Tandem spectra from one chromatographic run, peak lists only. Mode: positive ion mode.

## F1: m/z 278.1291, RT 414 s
62.9228 (17)  67.0475 (45)  69.0626 (33)  70.0583 (15)
71.0420 (16)  71.0785 (54)  73.0212 (16)  77.0307 (23)
79.0464 (21)  81.0617 (33)  83.0769 (17)  85.0929 (20)
87.0350 (19)  89.0507 (100)  91.0454 (25)  95.0757 (22)
109.0897 (18)  133.0725 (18)

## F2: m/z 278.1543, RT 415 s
62.9282 (21)  67.0536 (30)  69.0692 (31)  70.0654 (17)
71.0486 (18)  71.0849 (41)  73.0280 (16)  77.0379 (23)
79.0533 (16)  81.0687 (32)  83.0849 (21)  85.1007 (18)
87.0435 (16)  89.0591 (100)  91.0536 (18)  95.0842 (31)
109.1000 (16)  133.0858 (17)

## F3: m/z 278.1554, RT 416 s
60.0440 (17)  62.9283 (22)  67.0535 (29)  69.0693 (27)
70.0642 (20)  71.0486 (16)  71.0847 (46)  73.0459 (42)
77.0378 (19)  81.0688 (28)  83.0848 (23)  85.0999 (22)
87.0430 (19)  89.0588 (100)  91.0531 (14)  95.0845 (30)
109.0995 (20)  133.0853 (18)

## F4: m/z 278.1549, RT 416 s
60.0438 (25)  62.9285 (24)  67.0539 (30)  69.0694 (33)
71.0847 (51)  73.0277 (18)  73.0460 (98)  77.0378 (19)
81.0689 (22)  83.0843 (21)  85.1000 (26)  87.0436 (22)
89.0591 (100)  91.0532 (20)  95.0844 (32)  109.1004 (21)
133.0862 (21)  207.0304 (28)

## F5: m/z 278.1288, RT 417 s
60.0383 (19)  62.9222 (9)  67.0471 (9)  69.0624 (8)
70.0580 (6)  71.0418 (6)  71.0783 (15)  73.0394 (100)
74.0402 (6)  81.0614 (8)  83.0768 (7)  87.0348 (6)
89.0506 (33)  91.0445 (7)  95.0757 (7)  109.0895 (7)
207.0119 (27)  266.9735 (12)

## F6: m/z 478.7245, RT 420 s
60.0438 (36)  62.9282 (27)  67.0535 (40)  69.0692 (40)
70.0650 (21)  71.0484 (21)  71.0848 (41)  73.0459 (52)
77.0379 (29)  79.0530 (24)  81.0690 (31)  83.0846 (22)
87.0433 (23)  89.0589 (100)  91.0530 (31)  95.0847 (38)
133.0854 (23)  283.2617 (34)

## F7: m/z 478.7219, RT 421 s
60.0438 (30)  62.9283 (31)  67.0534 (58)  69.0694 (44)
71.0484 (31)  71.0848 (45)  73.0281 (24)  77.0380 (28)
79.0537 (25)  81.0688 (38)  83.0845 (23)  85.1000 (23)
89.0591 (100)  91.0533 (31)  95.0846 (38)  109.1004 (23)
133.0853 (26)  283.2618 (32)

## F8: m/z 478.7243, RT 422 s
60.0801 (18)  62.9284 (28)  67.0536 (41)  69.0692 (32)
70.0649 (20)  71.0484 (25)  71.0850 (49)  77.0375 (23)
79.0535 (19)  81.0689 (32)  83.0849 (26)  89.0592 (100)
91.0533 (20)  93.0687 (18)  95.0843 (31)  109.1004 (19)
133.0858 (21)  283.2612 (37)

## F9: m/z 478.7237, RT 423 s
60.0441 (18)  62.9281 (24)  67.0535 (32)  69.0690 (32)
70.0649 (22)  71.0486 (20)  71.0848 (46)  73.0276 (22)
77.0381 (27)  81.0688 (34)  83.0845 (24)  85.1006 (19)
89.0590 (100)  91.0534 (25)  95.0846 (29)  109.0998 (19)
133.0857 (18)  283.2614 (31)

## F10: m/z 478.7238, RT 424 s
62.9284 (22)  67.0534 (28)  69.0693 (34)  70.0646 (18)
71.0484 (23)  71.0851 (43)  77.0378 (16)  81.0689 (33)
83.0843 (22)  85.1003 (18)  89.0588 (100)  91.0533 (25)
95.0847 (32)  109.0999 (24)  133.0859 (20)  197.0789 (18)
283.2615 (32)  311.2927 (19)

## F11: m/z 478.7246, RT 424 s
62.9284 (31)  67.0536 (35)  69.0693 (37)  70.0647 (21)
71.0483 (25)  71.0847 (43)  81.0688 (28)  83.0847 (27)
87.0438 (21)  89.0592 (100)  91.0534 (26)  93.0687 (20)
95.0846 (28)  109.1000 (23)  133.0851 (20)  197.0799 (20)
283.2617 (32)  311.2932 (21)

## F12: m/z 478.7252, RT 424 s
60.0437 (18)  62.9283 (33)  67.0533 (29)  69.0692 (36)
70.0645 (19)  71.0482 (25)  71.0850 (44)  77.0382 (20)
81.0692 (27)  83.0848 (18)  87.0431 (19)  89.0589 (100)
91.0535 (26)  95.0846 (27)  109.1003 (21)  133.0850 (19)
197.0791 (20)  283.2618 (36)

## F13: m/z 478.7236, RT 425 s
60.0443 (25)  62.9283 (35)  67.0534 (38)  69.0695 (40)
70.0647 (27)  71.0489 (31)  71.0847 (47)  81.0694 (33)
83.0844 (24)  85.1001 (20)  87.0433 (22)  89.0588 (100)
91.0538 (30)  95.0844 (35)  109.1003 (25)  133.0852 (27)
283.2619 (40)  311.2926 (26)

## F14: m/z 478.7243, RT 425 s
60.0439 (22)  62.9283 (28)  67.0534 (36)  69.0688 (34)
70.0646 (21)  71.0485 (24)  71.0848 (47)  73.0277 (21)
77.0374 (21)  79.0536 (21)  81.0693 (26)  83.0849 (27)
87.0435 (25)  89.0589 (100)  91.0532 (27)  95.0847 (29)
133.0849 (28)  283.2610 (31)

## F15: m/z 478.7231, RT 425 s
60.0439 (30)  62.9282 (26)  67.0534 (39)  69.0689 (35)
70.0646 (27)  71.0482 (33)  71.0849 (52)  77.0383 (22)
81.0690 (29)  83.0845 (28)  85.1002 (22)  87.0431 (22)
89.0589 (100)  91.0531 (25)  95.0847 (30)  133.0852 (22)
197.0798 (24)  283.2612 (34)

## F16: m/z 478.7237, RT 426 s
60.0445 (24)  62.9284 (31)  67.0533 (37)  69.0689 (38)
71.0482 (32)  71.0849 (42)  73.0276 (20)  77.0379 (21)
81.0691 (36)  83.0845 (21)  85.1003 (22)  89.0589 (100)
91.0538 (28)  95.0843 (37)  133.0852 (22)  197.0789 (21)
283.2616 (39)  311.2927 (21)

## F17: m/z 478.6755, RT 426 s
60.0378 (22)  62.9217 (30)  67.0466 (29)  69.0626 (34)
70.0570 (18)  71.0416 (24)  71.0777 (43)  77.0297 (18)
79.0451 (18)  81.0603 (29)  83.0764 (19)  89.0500 (100)
91.0442 (22)  95.0751 (34)  109.0887 (18)  133.0721 (19)
283.2332 (34)  311.2618 (20)

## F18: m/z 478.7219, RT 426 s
60.0437 (26)  62.9282 (25)  67.0535 (33)  69.0688 (36)
70.0645 (22)  71.0485 (27)  71.0847 (41)  77.0378 (20)
81.0692 (33)  83.0850 (27)  85.1002 (22)  87.0431 (25)
89.0588 (100)  91.0532 (25)  95.0847 (35)  109.0998 (27)
133.0848 (23)  283.2613 (28)

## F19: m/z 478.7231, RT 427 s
60.0437 (22)  62.9283 (36)  67.0536 (29)  69.0689 (33)
70.0654 (23)  71.0482 (26)  71.0848 (63)  73.0279 (30)
77.0377 (25)  81.0689 (29)  83.0844 (24)  87.0434 (30)
89.0589 (100)  91.0534 (25)  95.0842 (37)  109.0994 (29)
133.0852 (27)  283.2616 (32)

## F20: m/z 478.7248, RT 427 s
60.0436 (22)  62.9283 (31)  67.0536 (33)  69.0690 (39)
71.0484 (24)  71.0849 (40)  73.0275 (21)  79.0533 (19)
81.0689 (32)  83.0845 (24)  87.0431 (26)  89.0588 (100)
91.0536 (27)  95.0846 (33)  109.0999 (23)  133.0847 (25)
283.2614 (38)  311.2921 (24)

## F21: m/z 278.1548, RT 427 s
60.0442 (22)  62.9285 (26)  67.0535 (32)  69.0692 (37)
70.0649 (19)  71.0489 (22)  71.0849 (45)  73.0278 (26)
77.0378 (22)  81.0692 (36)  83.0847 (22)  85.1005 (23)
87.0431 (21)  89.0589 (100)  91.0536 (19)  95.0844 (35)
109.1004 (20)  133.0863 (22)

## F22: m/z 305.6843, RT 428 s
60.0437 (25)  62.9281 (29)  67.0534 (32)  69.0692 (30)
70.0649 (24)  71.0485 (19)  71.0847 (41)  73.0281 (16)
77.0377 (20)  81.0690 (31)  83.0846 (24)  85.1001 (19)
89.0587 (100)  91.0541 (19)  95.0851 (30)  109.0998 (21)
133.0855 (22)  283.2619 (28)

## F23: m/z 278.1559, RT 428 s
60.0436 (20)  62.9282 (34)  67.0535 (32)  69.0694 (31)
70.0645 (24)  71.0483 (21)  71.0850 (50)  73.0275 (19)
77.0379 (27)  79.0532 (19)  81.0691 (31)  83.0843 (25)
85.1003 (19)  87.0437 (22)  89.0589 (100)  91.0536 (26)
95.0846 (32)  109.1005 (21)

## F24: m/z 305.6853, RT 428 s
60.0439 (21)  62.9282 (27)  67.0534 (28)  69.0692 (28)
70.0645 (22)  71.0479 (25)  71.0847 (45)  73.0276 (20)
77.0377 (22)  81.0691 (30)  83.0846 (21)  85.1005 (21)
87.0431 (21)  89.0588 (100)  91.0535 (25)  95.0843 (27)
133.0859 (20)  283.2614 (34)

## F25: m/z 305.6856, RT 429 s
60.0441 (19)  62.9284 (28)  67.0534 (35)  69.0690 (37)
70.0653 (20)  71.0482 (23)  71.0846 (47)  73.0271 (20)
79.0533 (18)  81.0687 (35)  83.0843 (19)  87.0434 (23)
89.0588 (100)  95.0844 (35)  107.0845 (18)  109.1000 (22)
133.0861 (20)  283.2617 (38)

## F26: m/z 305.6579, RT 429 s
60.0383 (20)  62.9229 (38)  67.0475 (41)  69.0635 (41)
71.0425 (22)  71.0789 (54)  73.0217 (21)  77.0314 (24)
81.0619 (36)  83.0772 (26)  85.0925 (21)  87.0357 (26)
89.0512 (100)  91.0455 (20)  95.0763 (39)  109.0907 (25)
133.0737 (26)  283.2372 (39)

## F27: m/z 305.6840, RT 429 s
62.9284 (27)  67.0533 (31)  69.0690 (32)  70.0646 (22)
71.0481 (26)  71.0848 (43)  73.0275 (19)  77.0376 (22)
81.0690 (33)  83.0849 (26)  85.1006 (21)  87.0427 (18)
89.0590 (100)  91.0532 (26)  95.0841 (30)  109.0998 (20)
133.0856 (20)  283.2613 (38)

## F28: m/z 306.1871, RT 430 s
60.0440 (22)  62.9282 (27)  67.0533 (35)  69.0691 (41)
70.0647 (26)  71.0486 (21)  71.0851 (54)  77.0376 (28)
79.0535 (21)  81.0690 (40)  83.0848 (28)  85.1004 (27)
87.0431 (26)  89.0586 (100)  95.0842 (36)  109.0998 (23)
133.0844 (33)  283.2613 (41)

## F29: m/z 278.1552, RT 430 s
60.0442 (18)  62.9282 (31)  67.0536 (40)  69.0693 (33)
71.0483 (20)  71.0848 (39)  77.0377 (20)  79.0534 (20)
81.0691 (26)  83.0843 (22)  85.1003 (22)  87.0434 (22)
89.0588 (100)  91.0536 (21)  95.0843 (32)  97.1003 (18)
109.0998 (23)  133.0853 (20)

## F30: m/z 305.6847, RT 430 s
62.9280 (27)  67.0533 (35)  69.0693 (35)  70.0642 (20)
71.0483 (23)  71.0848 (46)  73.0276 (19)  77.0378 (19)
81.0689 (34)  83.0843 (19)  85.1004 (21)  87.0433 (22)
89.0589 (100)  91.0538 (23)  95.0847 (38)  109.0994 (25)
133.0852 (22)  283.2615 (36)

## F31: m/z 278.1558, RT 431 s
60.0445 (19)  62.9282 (31)  67.0536 (44)  69.0689 (42)
70.0644 (24)  71.0489 (22)  71.0849 (50)  77.0376 (24)
79.0536 (21)  81.0693 (39)  83.0848 (27)  87.0434 (25)
89.0587 (100)  91.0538 (25)  93.0683 (22)  95.0845 (43)
109.0998 (28)  133.0852 (26)

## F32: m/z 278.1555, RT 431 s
62.9284 (26)  67.0538 (43)  69.0692 (40)  71.0484 (24)
71.0850 (46)  73.0274 (20)  73.0641 (19)  77.0377 (21)
79.0533 (22)  81.0690 (37)  83.0846 (38)  85.1007 (20)
87.0431 (23)  89.0587 (100)  91.0537 (25)  95.0845 (40)
97.1002 (21)  109.1000 (34)

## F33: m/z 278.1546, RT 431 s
62.9284 (33)  67.0536 (57)  69.0690 (50)  71.0484 (26)
71.0846 (67)  73.0646 (20)  77.0379 (26)  79.0539 (24)
81.0690 (39)  83.0846 (37)  85.1009 (24)  87.0435 (24)
89.0588 (100)  91.0533 (25)  93.0687 (24)  95.0846 (45)
109.0999 (35)  133.0863 (22)

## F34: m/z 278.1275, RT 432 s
62.9219 (23)  67.0469 (49)  69.0622 (52)  70.0583 (22)
71.0412 (29)  71.0779 (54)  73.0567 (23)  77.0302 (27)
79.0454 (23)  81.0609 (51)  83.0763 (29)  85.0919 (28)
89.0503 (100)  91.0444 (25)  93.0593 (25)  95.0753 (46)
109.0894 (33)  133.0717 (21)

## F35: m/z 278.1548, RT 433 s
62.9284 (32)  67.0536 (46)  69.0690 (52)  71.0486 (25)
71.0850 (51)  73.0278 (23)  77.0377 (25)  79.0534 (27)
81.0689 (52)  83.0843 (30)  85.1001 (24)  87.0431 (23)
89.0588 (100)  91.0531 (23)  93.0685 (23)  95.0846 (45)
109.0997 (33)  133.0858 (26)

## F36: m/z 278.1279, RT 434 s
62.9219 (29)  67.0468 (46)  69.0619 (43)  70.0578 (23)
71.0415 (25)  71.0778 (57)  77.0304 (29)  79.0456 (21)
81.0610 (49)  83.0762 (25)  85.0922 (22)  87.0350 (30)
89.0502 (100)  91.0444 (27)  95.0754 (36)  97.0901 (22)
109.0895 (30)  133.0721 (21)

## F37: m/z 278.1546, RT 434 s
62.9282 (25)  67.0532 (37)  69.0693 (40)  70.0646 (22)
71.0487 (22)  71.0848 (42)  73.0280 (19)  77.0377 (25)
79.0534 (21)  81.0693 (31)  83.0846 (27)  85.1005 (22)
87.0434 (24)  89.0588 (100)  91.0536 (22)  95.0845 (38)
107.0840 (20)  109.0998 (22)

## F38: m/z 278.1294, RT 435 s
62.9225 (30)  67.0473 (40)  69.0623 (30)  70.0575 (22)
71.0414 (21)  71.0783 (47)  73.0210 (20)  77.0307 (21)
79.0458 (16)  81.0614 (30)  83.0769 (21)  85.0924 (23)
87.0353 (22)  89.0507 (100)  91.0446 (18)  95.0758 (39)
109.0899 (26)  133.0723 (18)

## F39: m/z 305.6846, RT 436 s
62.9285 (26)  67.0533 (38)  69.0692 (36)  70.0644 (19)
71.0484 (19)  71.0846 (46)  73.0278 (22)  77.0381 (20)
81.0691 (29)  83.0848 (24)  85.1002 (23)  87.0435 (22)
89.0590 (100)  91.0537 (21)  95.0846 (26)  109.0999 (24)
133.0852 (23)  283.2614 (34)

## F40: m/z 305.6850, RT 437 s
62.9281 (31)  67.0536 (29)  69.0690 (26)  70.0648 (16)
71.0482 (16)  71.0850 (43)  73.0271 (15)  77.0374 (15)
81.0693 (22)  83.0849 (21)  85.1001 (21)  87.0428 (20)
89.0589 (100)  91.0534 (19)  95.0847 (30)  109.1003 (22)
133.0851 (20)  283.2618 (30)

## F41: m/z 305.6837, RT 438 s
62.9282 (29)  67.0532 (32)  69.0690 (31)  70.0653 (19)
71.0482 (17)  71.0849 (45)  73.0278 (20)  77.0374 (21)
81.0692 (30)  83.0843 (21)  85.1003 (20)  87.0434 (21)
89.0588 (100)  91.0533 (16)  95.0843 (34)  119.0845 (16)
133.0857 (23)  283.2614 (26)

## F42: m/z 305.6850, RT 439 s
62.9283 (29)  67.0534 (38)  69.0690 (31)  70.0648 (23)
71.0845 (48)  73.0279 (24)  73.0457 (25)  77.0378 (27)
81.0688 (32)  85.1002 (24)  87.0431 (23)  89.0589 (100)
91.0530 (21)  95.0844 (33)  109.1000 (27)  119.0841 (22)
133.0859 (24)  283.2616 (23)

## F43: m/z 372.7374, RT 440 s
62.9285 (32)  67.0537 (45)  69.0689 (44)  70.0654 (25)
71.0486 (28)  71.0848 (51)  73.0275 (25)  81.0688 (35)
83.0846 (28)  87.0435 (25)  89.0589 (100)  91.0532 (22)
95.0841 (37)  109.0998 (28)  119.0841 (33)  133.0852 (29)
283.2613 (30)  309.2772 (25)

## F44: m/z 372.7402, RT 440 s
60.0801 (21)  62.9283 (23)  67.0532 (34)  69.0694 (34)
71.0848 (54)  73.0276 (23)  77.0380 (21)  81.0687 (34)
83.0844 (26)  85.1002 (26)  87.0427 (24)  89.0588 (100)
95.0845 (36)  109.0997 (23)  119.0839 (28)  133.0843 (26)
283.2620 (30)  309.2767 (25)

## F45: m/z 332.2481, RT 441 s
60.0802 (21)  62.9280 (27)  67.0534 (28)  69.0693 (31)
70.0648 (19)  71.0850 (43)  73.0279 (22)  77.0377 (20)
81.0688 (31)  83.0850 (20)  85.1002 (22)  89.0588 (100)
95.0849 (28)  109.1006 (21)  119.0842 (30)  133.0856 (20)
283.2611 (27)  311.2926 (19)

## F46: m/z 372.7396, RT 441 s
60.0799 (21)  62.9284 (27)  67.0531 (33)  69.0690 (30)
70.0648 (17)  71.0847 (42)  73.0278 (22)  79.0533 (17)
81.0688 (32)  83.0844 (23)  85.0998 (26)  89.0588 (100)
91.0537 (19)  95.0843 (30)  109.0998 (20)  119.0840 (31)
133.0853 (23)  283.2617 (24)

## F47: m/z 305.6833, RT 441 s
60.0802 (26)  62.9285 (28)  67.0537 (41)  69.0692 (40)
70.0649 (22)  71.0483 (25)  71.0849 (49)  73.0276 (24)
77.0378 (22)  79.0532 (22)  81.0690 (40)  85.1004 (22)
87.0435 (29)  89.0590 (100)  95.0847 (36)  109.0996 (24)
119.0843 (40)  283.2613 (23)

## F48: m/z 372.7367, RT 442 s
60.0800 (37)  62.9285 (28)  67.0534 (31)  69.0689 (36)
70.0647 (21)  71.0849 (51)  77.0374 (22)  79.0538 (20)
81.0691 (35)  83.0847 (28)  85.1001 (22)  89.0589 (100)
91.0528 (20)  95.0843 (37)  109.1000 (21)  119.0839 (45)
133.0849 (29)  283.2610 (27)

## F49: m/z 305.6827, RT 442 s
60.0802 (34)  62.9281 (31)  67.0533 (37)  69.0687 (32)
70.0650 (21)  71.0848 (60)  73.0275 (21)  73.0456 (24)
81.0690 (30)  83.0848 (30)  87.0432 (25)  89.0588 (100)
91.0536 (22)  95.0844 (38)  109.0998 (24)  119.0840 (42)
133.0864 (21)  283.2614 (25)

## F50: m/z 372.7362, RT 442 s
60.0802 (41)  62.9284 (28)  67.0535 (36)  69.0688 (34)
71.0481 (22)  71.0849 (50)  77.0375 (22)  81.0690 (35)
83.0846 (32)  85.1000 (25)  87.0431 (27)  89.0589 (100)
91.0536 (21)  95.0844 (34)  109.0996 (28)  119.0841 (43)
133.0859 (22)  283.2621 (27)

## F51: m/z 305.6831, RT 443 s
60.0802 (36)  62.9284 (25)  67.0536 (31)  69.0694 (36)
70.0649 (24)  71.0488 (20)  71.0846 (50)  73.0278 (27)
77.0385 (20)  81.0693 (31)  83.0847 (28)  87.0434 (21)
89.0590 (100)  91.0537 (20)  95.0841 (32)  109.0998 (24)
119.0846 (44)  283.2611 (24)

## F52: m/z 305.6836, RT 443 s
60.0801 (36)  62.9282 (38)  67.0533 (41)  69.0692 (41)
70.0643 (24)  71.0485 (21)  71.0846 (54)  73.0276 (26)
81.0692 (30)  83.0842 (27)  87.0433 (24)  89.0587 (100)
91.0528 (21)  95.0845 (33)  109.0993 (23)  119.0841 (50)
133.0847 (25)  283.2619 (28)

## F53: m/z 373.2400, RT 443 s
60.0799 (29)  62.9282 (26)  67.0535 (32)  69.0691 (38)
71.0846 (49)  73.0273 (21)  77.0371 (20)  81.0689 (31)
83.0850 (25)  85.1004 (24)  87.0430 (19)  89.0589 (100)
91.0534 (27)  95.0844 (28)  119.0843 (49)  133.0852 (26)
283.2617 (20)  309.2768 (21)

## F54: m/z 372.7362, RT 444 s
60.0799 (26)  62.9282 (35)  67.0533 (32)  69.0692 (42)
70.0645 (22)  71.0848 (51)  73.0277 (22)  79.0534 (22)
81.0692 (31)  83.0846 (27)  85.1006 (31)  87.0432 (26)
89.0590 (100)  91.0537 (21)  95.0843 (37)  109.0996 (23)
119.0842 (60)  133.0855 (22)

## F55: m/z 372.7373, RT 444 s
60.0800 (20)  62.9279 (26)  67.0536 (30)  69.0691 (37)
70.0644 (20)  71.0848 (60)  73.0276 (22)  77.0380 (23)
81.0690 (36)  83.0848 (24)  85.1000 (20)  87.0429 (20)
89.0588 (100)  95.0844 (39)  109.0998 (24)  119.0845 (59)
133.0851 (20)  283.2612 (28)

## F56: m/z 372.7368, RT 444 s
60.0801 (21)  62.9284 (31)  67.0535 (27)  69.0693 (35)
70.0643 (21)  71.0482 (25)  71.0844 (45)  73.0274 (22)
79.0535 (20)  81.0691 (30)  83.0846 (22)  85.1002 (25)
89.0586 (100)  95.0848 (30)  109.0996 (24)  119.0843 (65)
133.0858 (20)  283.2615 (26)

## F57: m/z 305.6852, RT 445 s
60.0801 (17)  62.9282 (26)  67.0533 (32)  69.0690 (32)
70.0646 (18)  71.0848 (50)  73.0273 (20)  81.0689 (26)
83.0847 (22)  85.1002 (22)  87.0431 (18)  89.0589 (100)
91.0531 (19)  95.0841 (31)  109.0995 (19)  119.0841 (67)
133.0842 (20)  283.2616 (26)

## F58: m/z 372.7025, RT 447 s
62.9225 (33)  67.0473 (36)  69.0629 (34)  70.0580 (22)
71.0782 (56)  73.0206 (24)  77.0303 (22)  81.0611 (32)
83.0769 (26)  85.0925 (30)  87.0347 (20)  89.0505 (94)
91.0450 (24)  95.0757 (31)  109.0898 (26)  119.0732 (100)
133.0719 (21)  283.2349 (31)

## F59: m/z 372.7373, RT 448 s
62.9283 (28)  67.0534 (31)  69.0692 (28)  70.0644 (19)
71.0483 (18)  71.0851 (47)  73.0277 (21)  77.0381 (21)
81.0691 (32)  83.0846 (20)  85.1003 (21)  87.0435 (19)
89.0588 (95)  91.0536 (24)  95.0844 (32)  119.0842 (100)
133.0848 (22)  283.2612 (26)

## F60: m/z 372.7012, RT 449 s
62.9222 (25)  67.0472 (27)  69.0625 (29)  70.0584 (23)
71.0782 (48)  73.0208 (21)  77.0306 (17)  81.0613 (25)
83.0770 (20)  85.0924 (19)  87.0349 (23)  89.0505 (90)
91.0445 (19)  95.0754 (30)  109.0899 (19)  119.0729 (100)
133.0723 (18)  283.2347 (22)

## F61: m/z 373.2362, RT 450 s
62.9283 (17)  67.0537 (22)  69.0694 (24)  70.0646 (16)
71.0851 (39)  73.0275 (17)  77.0378 (12)  79.0537 (14)
81.0691 (22)  83.0848 (22)  85.1001 (18)  87.0431 (14)
89.0589 (69)  91.0533 (14)  95.0846 (20)  119.0843 (100)
133.0861 (15)  283.2608 (17)

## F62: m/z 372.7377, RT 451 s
62.9282 (17)  67.0534 (22)  69.0689 (23)  70.0649 (14)
71.0485 (13)  71.0846 (30)  73.0276 (14)  77.0379 (15)
81.0689 (18)  83.0846 (15)  85.1004 (17)  89.0589 (56)
91.0536 (14)  95.0845 (24)  109.0995 (14)  119.0843 (100)
133.0863 (17)  283.2610 (18)

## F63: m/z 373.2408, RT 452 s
62.9284 (23)  67.0536 (22)  69.0691 (23)  70.0649 (14)
71.0484 (12)  71.0849 (37)  73.0276 (16)  81.0689 (21)
83.0846 (17)  85.1001 (20)  87.0432 (13)  89.0589 (68)
91.0531 (12)  95.0846 (21)  97.1004 (11)  119.0843 (100)
133.0860 (14)  283.2614 (18)

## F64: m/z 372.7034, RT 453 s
62.9223 (18)  67.0473 (19)  69.0627 (22)  70.0581 (11)
71.0784 (25)  73.0210 (14)  77.0305 (12)  81.0616 (19)
83.0771 (14)  85.0926 (13)  87.0356 (12)  89.0506 (57)
95.0757 (22)  109.0899 (11)  119.0732 (100)  120.0769 (12)
133.0730 (12)  283.2354 (14)

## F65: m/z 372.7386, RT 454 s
62.9280 (17)  67.0538 (19)  69.0694 (18)  70.0650 (16)
71.0486 (14)  71.0850 (29)  73.0277 (13)  77.0378 (12)
81.0688 (19)  83.0845 (15)  85.1007 (13)  87.0430 (16)
89.0590 (56)  95.0846 (15)  109.0998 (14)  119.0843 (100)
133.0855 (14)  283.2617 (17)

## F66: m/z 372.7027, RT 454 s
62.9223 (17)  67.0469 (17)  69.0631 (19)  71.0420 (10)
71.0784 (23)  77.0306 (11)  81.0614 (15)  83.0771 (11)
85.0923 (12)  87.0355 (10)  89.0506 (54)  91.0449 (12)
95.0756 (19)  109.0895 (13)  119.0731 (100)  120.0754 (11)
133.0728 (11)  283.2345 (15)

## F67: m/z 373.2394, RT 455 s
62.9283 (16)  67.0536 (15)  69.0693 (19)  71.0481 (11)
71.0850 (21)  73.0277 (16)  77.0377 (10)  81.0689 (19)
83.0851 (13)  85.1005 (15)  87.0434 (10)  89.0588 (55)
91.0537 (12)  95.0844 (20)  109.0995 (11)  119.0843 (100)
133.0856 (14)  283.2613 (13)

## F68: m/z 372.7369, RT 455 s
62.9282 (15)  67.0534 (17)  69.0691 (18)  70.0642 (15)
71.0484 (12)  71.0849 (30)  73.0275 (15)  81.0690 (17)
83.0849 (14)  85.1003 (13)  87.0434 (10)  89.0590 (53)
91.0528 (11)  95.0845 (18)  109.1000 (12)  119.0845 (100)
133.0853 (11)  283.2614 (16)

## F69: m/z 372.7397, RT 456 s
62.9282 (15)  67.0538 (21)  69.0688 (15)  70.0646 (11)
71.0846 (27)  73.0278 (18)  81.0689 (16)  83.0847 (15)
85.1002 (11)  87.0434 (10)  89.0591 (56)  91.0534 (11)
95.0844 (18)  97.1001 (10)  109.1005 (10)  119.0843 (100)
133.0855 (10)  283.2612 (16)

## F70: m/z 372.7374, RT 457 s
62.9283 (17)  67.0535 (16)  69.0694 (18)  71.0483 (10)
71.0848 (27)  73.0273 (15)  77.0383 (11)  81.0690 (18)
83.0847 (13)  85.1004 (15)  87.0430 (12)  88.0745 (10)
89.0588 (54)  91.0532 (14)  95.0847 (19)  119.0844 (100)
133.0852 (12)  283.2614 (18)

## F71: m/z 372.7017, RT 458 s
62.9222 (18)  67.0467 (18)  69.0621 (18)  70.0577 (15)
71.0776 (23)  73.0207 (12)  77.0303 (11)  81.0605 (21)
83.0763 (12)  85.0916 (16)  87.0347 (12)  89.0500 (56)
91.0448 (14)  95.0754 (15)  119.0726 (100)  133.0720 (14)
283.2328 (15)  311.2613 (10)

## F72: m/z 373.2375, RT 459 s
62.9282 (17)  67.0533 (21)  69.0696 (20)  70.0650 (13)
71.0481 (13)  71.0848 (33)  73.0280 (12)  77.0380 (13)
81.0687 (20)  83.0850 (15)  85.1007 (16)  89.0589 (67)
91.0536 (15)  95.0847 (20)  109.1001 (13)  119.0846 (100)
133.0849 (15)  283.2617 (18)

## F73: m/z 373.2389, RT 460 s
62.9280 (21)  67.0536 (23)  69.0693 (22)  70.0644 (14)
71.0486 (13)  71.0850 (35)  77.0378 (15)  81.0691 (25)
83.0847 (17)  85.1003 (15)  87.0431 (16)  89.0589 (71)
91.0534 (16)  95.0845 (23)  109.1000 (16)  119.0845 (100)
133.0860 (22)  283.2615 (16)

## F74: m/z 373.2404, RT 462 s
62.9281 (32)  67.0537 (30)  69.0693 (30)  70.0644 (21)
71.0481 (29)  71.0851 (53)  73.0276 (20)  81.0693 (29)
83.0844 (23)  85.1002 (21)  87.0432 (22)  89.0589 (88)
91.0531 (19)  95.0846 (32)  109.1000 (19)  119.0844 (100)
133.0848 (20)  283.2614 (25)

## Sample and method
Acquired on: 6540 Q-TOF LC/MS
Preparation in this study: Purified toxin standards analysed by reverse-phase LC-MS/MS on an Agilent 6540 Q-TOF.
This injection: material: gambierone; run type: standard
Dataset: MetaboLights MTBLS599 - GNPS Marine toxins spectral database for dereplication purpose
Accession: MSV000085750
